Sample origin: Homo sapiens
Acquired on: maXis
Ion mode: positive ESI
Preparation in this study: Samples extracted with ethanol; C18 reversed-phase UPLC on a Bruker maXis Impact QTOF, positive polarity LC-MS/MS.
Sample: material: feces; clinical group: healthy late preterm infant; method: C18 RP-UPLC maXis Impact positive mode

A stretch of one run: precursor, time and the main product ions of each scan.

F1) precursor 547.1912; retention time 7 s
strong (>30%): 337.1049
medium (5-30%): 233.0780 338.1080
weak (<5%): 234.0820 339.1128

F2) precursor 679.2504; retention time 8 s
strong (>30%): 337.1042 365.1364
medium (5-30%): 338.1089 366.1393
weak (<5%): 105.0338 367.1463 391.0904

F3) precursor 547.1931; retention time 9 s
strong (>30%): 337.1055
medium (5-30%): 233.0786 338.1076
weak (<5%): 234.0827 339.1123

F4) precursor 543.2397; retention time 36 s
strong (>30%): 297.1446 337.1054
medium (5-30%): 173.1306 201.1209 219.1316 233.0782 298.1466 309.1446 327.1551 338.1061 345.1638 363.1785
weak (<5%): 97.0291 132.1018 138.0529 149.0598 204.0868 210.1149 251.1350 281.1491 299.1464 328.1544 337.0509 346.1653 363.1342 507.2199

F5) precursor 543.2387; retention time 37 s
strong (>30%): 297.1440 337.1053
medium (5-30%): 219.1359 233.0781 298.1495 327.1547 338.1092 345.1672 363.1754
weak (<5%): 132.1028 138.0536 173.1244 201.1238 309.1433 310.1379 346.1657

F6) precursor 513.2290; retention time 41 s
strong (>30%): 267.1339
medium (5-30%): 105.0335 108.0463 132.1009 140.0714 149.0582 189.1234 201.1240 221.1266 233.0751 268.1347 297.1440 315.1527 333.1624 337.1034 477.2008
weak (<5%): 197.0131 251.1361 267.0761

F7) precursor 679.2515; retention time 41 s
strong (>30%): 337.1047 365.1370
medium (5-30%): 338.1085 366.1404
weak (<5%): 339.1092 367.1408 391.0862 622.0342

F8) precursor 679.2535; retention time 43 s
strong (>30%): 337.1046 365.1366
medium (5-30%): 338.1086 366.1409 367.1468
weak (<5%): 243.1019 339.1111 365.0450

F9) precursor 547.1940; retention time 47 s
strong (>30%): 337.1053
medium (5-30%): 233.0794 338.1098
weak (<5%): 339.1096

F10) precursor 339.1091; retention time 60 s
strong (>30%): 337.1050
medium (5-30%): 105.0344 163.0753 167.0238 199.0663 215.0239 217.0741 339.1079
weak (<5%): 245.0674

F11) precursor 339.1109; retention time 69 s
strong (>30%): 337.1041
medium (5-30%): 105.0339 163.0742 230.9964
weak (<5%): 197.0108 212.9886

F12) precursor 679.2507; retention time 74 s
strong (>30%): 337.1057 365.1364
medium (5-30%): 338.1090 366.1394
weak (<5%): 367.1429 391.0859

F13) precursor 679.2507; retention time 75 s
strong (>30%): 337.1042 365.1363
medium (5-30%): 338.1085 366.1400
weak (<5%): 105.0348 367.1423 391.0864

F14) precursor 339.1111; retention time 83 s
strong (>30%): 337.1059
medium (5-30%): 105.0337 149.0129 163.0746 178.9990 197.0117 215.0201
weak (<5%): 167.0199 233.0745 331.2172

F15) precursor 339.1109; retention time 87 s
strong (>30%): 337.1068
medium (5-30%): 105.0331 149.0105 149.0618 151.0085 163.0771 267.0538 337.0583
weak (<5%): 167.0235

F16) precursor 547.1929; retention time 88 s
strong (>30%): 337.1057
medium (5-30%): 233.0787 338.1086
weak (<5%): 234.0797 339.1090

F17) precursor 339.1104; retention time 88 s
strong (>30%): 337.1052
medium (5-30%): 105.0331 131.0033 149.0118 163.0747 167.0203 215.0228
weak (<5%): 197.0125 247.0860 339.1115

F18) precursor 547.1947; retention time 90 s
strong (>30%): 337.1049
medium (5-30%): 233.0782 338.1075
weak (<5%): 243.1317 339.1090

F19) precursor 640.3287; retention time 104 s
strong (>30%): 277.1905 305.1841 394.2365 424.2469
medium (5-30%): 149.0566 164.1076 178.1241 182.1179 194.1185 196.1337 199.1830 227.1756 229.1176 230.1366 278.1920 279.2073 281.1483 289.1919 307.2034 316.2298 317.1956 325.2159 326.2091 335.1958 337.1069 343.2244 371.2187 392.1889 395.2403 406.2288 425.2469 442.2535 460.2658 487.2635 602.0165 622.3178

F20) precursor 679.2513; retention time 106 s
strong (>30%): 337.1049 365.1362
medium (5-30%): 338.1075 366.1403
weak (<5%): 367.1447

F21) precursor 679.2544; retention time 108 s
strong (>30%): 337.1058 365.1361
medium (5-30%): 338.1088 366.1412
weak (<5%): 339.1088 367.1389 391.0859 622.0391

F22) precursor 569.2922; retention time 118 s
strong (>30%): 196.1327 323.1974
medium (5-30%): 96.0453 164.1091 210.1124 230.1392 245.1820 246.1976 276.1482 323.1615 324.2003 337.1078 353.2090 371.2186 389.2284 533.2706 534.2708 551.2751

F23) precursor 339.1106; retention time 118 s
strong (>30%): 337.1046
medium (5-30%): 105.0333 131.0009 149.0109 151.0101 163.0755 197.0131 253.0199 339.1139

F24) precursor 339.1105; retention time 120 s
strong (>30%): 337.1050
medium (5-30%): 105.0325 149.0132 163.0751 215.0194
weak (<5%): 339.1085

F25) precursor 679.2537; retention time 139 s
strong (>30%): 337.1049 365.1360
medium (5-30%): 338.1073 366.1390
weak (<5%): 367.1432 391.0920 485.0768

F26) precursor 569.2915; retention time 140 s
strong (>30%): 323.1974
medium (5-30%): 164.1061 194.1175 196.1336 210.1127 212.1255 230.1401 245.1862 277.1880 324.2010 353.2078 371.2148 389.2281 533.2725
weak (<5%): 165.1087 186.1130 199.1815 251.1250 325.2048 335.1965 337.1091 354.2081 372.2210 390.2312 392.1968 551.2819

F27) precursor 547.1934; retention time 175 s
strong (>30%): 337.1052
medium (5-30%): 233.0780 338.1080
weak (<5%): 339.1118

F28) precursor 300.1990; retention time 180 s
strong (>30%): 102.0906 184.0154 202.1079 227.0573 229.0546 231.0533
medium (5-30%): 84.0808 123.1146 128.1054 145.0482 159.0645 183.0316 185.0229 186.0128 212.0333 213.0438 214.0306 216.1218 228.0604 249.0663
weak (<5%): 81.0687 99.0422 105.0306 115.0375 156.0213 175.0250 187.0148 193.0375 193.1404 195.0320 203.1080 230.0583 232.0547

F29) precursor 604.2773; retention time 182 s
strong (>30%): 357.1808
medium (5-30%): 120.0803 198.0906 210.1118 230.1171 264.1230 279.1699 358.1838 369.1813 387.1910 388.1953 405.2026 406.2035 423.2103 567.2539
weak (<5%): 207.0884 228.1019 231.1213 246.1108 280.1729 311.1755 359.1891 424.2159 426.1743 568.2571 585.2638

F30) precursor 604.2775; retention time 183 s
strong (>30%): 357.1812
medium (5-30%): 120.0805 198.0912 210.1133 230.1181 264.1230 279.1704 358.1845 369.1818 387.1926 388.1942 405.2017 406.2059 423.2118 567.2549
weak (<5%): 121.0840 171.0814 202.0873 207.0887 228.1015 231.1207 246.1127 280.1734 311.1753 339.1707 359.1918 365.1375 370.1841 424.2168 426.1778 568.2578 585.2652

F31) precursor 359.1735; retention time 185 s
strong (>30%): 105.0322 163.0760 217.0752 235.0847
medium (5-30%): 161.0618 164.0779 181.0527 199.0623 215.0543 233.0684 236.0869
weak (<5%): 106.0354

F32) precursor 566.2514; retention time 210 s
strong (>30%): 467.3017 486.2961 487.3006
medium (5-30%): 116.0714 251.1239 263.0792 337.1064 338.1071 352.2386 353.2388 370.2501 450.2112 468.3017 469.3117 485.3139 488.2975
weak (<5%): 100.0487 145.1010 149.0585 156.0786 171.1168 245.0699 253.2001 265.1417 377.1450 389.2281 415.1651 443.2365 466.2608 467.2136 467.2380 486.1893

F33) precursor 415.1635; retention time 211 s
strong (>30%): 227.0586 245.0694 263.0801
medium (5-30%): 209.0490 246.0717 264.0837 281.0895 415.1652
weak (<5%): 171.0316 189.0438 228.0613

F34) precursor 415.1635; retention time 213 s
strong (>30%): 227.0588 245.0697 263.0801
medium (5-30%): 209.0476 246.0723 264.0832 415.1642
weak (<5%): 153.0215 159.1171 189.0421 281.0895 314.2494

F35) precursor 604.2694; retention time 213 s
strong (>30%): 245.0698 263.0798 365.1367 415.1617
medium (5-30%): 181.0528 227.0579 261.1100 263.0403 264.0865 265.1459 281.0906 291.1239 337.1017 357.1819 366.1381 395.1994 416.1668 433.1775
weak (<5%): 148.0060 151.0789 163.0826 246.0715 417.1688 569.2137

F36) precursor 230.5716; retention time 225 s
strong (>30%): 105.0334 149.0591 197.0123 215.0227
medium (5-30%): 95.0486 106.0365 150.0633 160.9910 179.0003
weak (<5%): 77.0390 137.0115 161.9945 163.0298 180.0048 181.0358 196.0835 198.0123 216.0210 217.0238 219.0129

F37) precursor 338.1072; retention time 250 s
strong (>30%): 338.1072
medium (5-30%): 215.0145

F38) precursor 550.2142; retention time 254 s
strong (>30%): 337.1057 550.2130
medium (5-30%): 233.0789 338.1090 450.2739 451.2755 518.2200 532.2028 536.2357
weak (<5%): 145.1011 147.1172 201.1630 234.0795 235.1299 338.0608 339.1117 377.2895 409.2286 519.2260 547.3522 548.2456

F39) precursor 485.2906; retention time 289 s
strong (>30%): 337.2541 412.2863
medium (5-30%): 119.0860 147.1178 149.1315 157.1011 158.0795 159.1149 177.1259 185.1341 199.1498 209.1307 211.1477 213.1630 225.1633 227.1392 227.1811 241.1929 255.1740 295.2402 319.2416 338.2554 413.2822 414.2820 429.3042 430.2962 464.2845 465.2842 470.2809 483.2531
weak (<5%): 160.1251 189.1653 215.1785 261.0389 295.2030 339.2570

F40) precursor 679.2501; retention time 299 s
strong (>30%): 337.1047 365.1356
medium (5-30%): 338.1081 351.2131 352.2195 353.2285 366.1379
weak (<5%): 285.0992 339.1099 349.2004 354.2361 367.1189 387.2108
